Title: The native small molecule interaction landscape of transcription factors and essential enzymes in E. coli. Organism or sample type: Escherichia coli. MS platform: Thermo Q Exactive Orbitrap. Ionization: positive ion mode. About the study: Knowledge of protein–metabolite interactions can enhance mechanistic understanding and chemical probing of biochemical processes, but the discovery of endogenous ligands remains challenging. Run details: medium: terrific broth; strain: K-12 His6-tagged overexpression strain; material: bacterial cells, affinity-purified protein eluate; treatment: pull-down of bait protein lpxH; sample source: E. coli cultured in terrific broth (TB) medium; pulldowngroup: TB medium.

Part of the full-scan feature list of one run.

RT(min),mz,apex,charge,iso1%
8.31,792.580,4.2e5,-,-
8.31,720.523,3.3e5,-,-
8.33,118.157,7.4e5,-,-
8.33,660.503,6.5e5,1,37
8.33,616.477,3.6e5,-,-
8.33,676.498,3.5e5,-,-
8.33,632.471,2.4e5,1,41
8.35,232.087,1.8e5,-,-
8.35,497.434,1.6e5,-,-
8.35,987.670,1.5e5,-,-
8.37,186.221,1.5e5,-,-
8.39,1088.734,4.5e6,1,56
8.39,1132.761,3.2e6,1,65
8.39,1176.787,2.6e6,-,-
8.39,868.604,2.3e6,1,45
8.39,1148.756,2.0e6,1,62
8.39,1220.813,1.6e6,-,-
8.39,1192.781,1.6e6,1,69
8.39,1265.870,1.2e6,1,66
8.39,1236.807,1.1e6,1,79
8.39,1264.840,1.0e6,-,-
8.39,884.599,1.0e6,1,46
8.39,824.578,1.0e6,1,34
8.39,1280.833,8.6e5,1,62
8.39,1178.816,7.9e5,-,-
8.39,1309.891,6.9e5,1,76
8.39,1352.890,5.2e5,-,-
8.39,1353.920,5.1e5,1,88
8.39,1324.859,5.0e5,1,76
8.39,1308.866,4.9e5,-,-
8.39,840.572,3.6e5,-,-
8.39,1397.942,3.2e5,1,90
8.39,1368.884,2.2e5,-,-
8.39,390.285,1.6e5,-,-
8.41,1000.682,5.3e6,1,52
8.41,1044.708,4.9e6,1,57
8.41,956.656,4.5e6,1,55
8.41,912.630,3.7e6,1,56
8.41,1060.703,2.5e6,1,73
8.41,1016.677,2.4e6,1,62
8.41,1104.729,2.3e6,1,64
8.41,972.651,2.2e6,1,62
8.41,928.624,1.4e6,1,59
8.41,1221.836,1.3e6,1,55
8.41,1134.792,7.1e5,-,-
8.42,938.674,3.9e5,-,-
8.42,982.702,2.0e5,-,-
8.42,518.406,1.6e5,-,-
8.44,894.649,1.0e6,1,54
8.44,1014.697,3.8e5,-,-
8.44,1102.749,3.6e5,-,-
8.44,954.669,3.3e5,-,-
8.44,1146.775,2.9e5,-,-
8.44,1162.770,2.1e5,-,-
8.46,850.623,2.0e6,1,51
8.46,866.618,9.7e5,1,70
8.46,235.336,5.4e5,-,-
8.46,1058.723,4.7e5,1,69
8.46,910.644,4.6e5,1,76
8.46,1279.884,4.0e5,-,-
8.46,926.645,2.8e5,-,-
8.46,1323.909,2.6e5,-,-
8.46,942.640,2.5e5,-,-
8.46,971.675,2.5e5,-,-
8.48,806.597,4.3e6,1,42
8.48,822.592,2.6e6,1,47
8.48,986.665,4.5e5,-,-
8.48,1118.745,3.4e5,1,71
8.48,1031.696,2.2e5,-,-
8.50,762.571,6.3e6,1,49
8.50,778.566,4.3e6,1,49
8.50,748.555,5.2e5,-,-
8.50,683.433,5.0e5,-,-
8.50,727.460,3.6e5,-,-
8.52,718.545,1.0e7,1,46
8.52,734.540,6.4e6,1,39
8.52,611.354,2.1e6,-,-
8.52,655.381,1.5e6,-,-
8.52,660.503,1.0e6,1,42
8.52,639.407,9.0e5,-,-
8.52,704.529,6.9e5,-,-
8.52,546.437,3.1e5,-,-
8.52,517.319,2.0e5,-,-
8.54,674.519,1.1e7,1,39
8.54,630.493,8.3e6,1,42
8.54,690.514,7.3e6,1,43
8.54,646.487,6.1e6,1,39
8.54,616.477,1.3e6,-,-
8.54,567.328,1.0e6,-,-
8.54,595.380,8.1e5,-,-
8.54,551.354,7.5e5,-,-
8.54,240.222,1.8e5,-,-
8.56,602.461,2.5e6,1,44
8.56,586.466,2.1e6,1,34
8.56,558.435,1.0e6,-,-
8.56,572.451,6.5e5,-,-
8.56,333.204,4.1e5,-,-
8.56,118.225,2.6e5,-,-
8.56,518.311,2.5e5,-,-
8.56,199.216,2.0e5,-,-
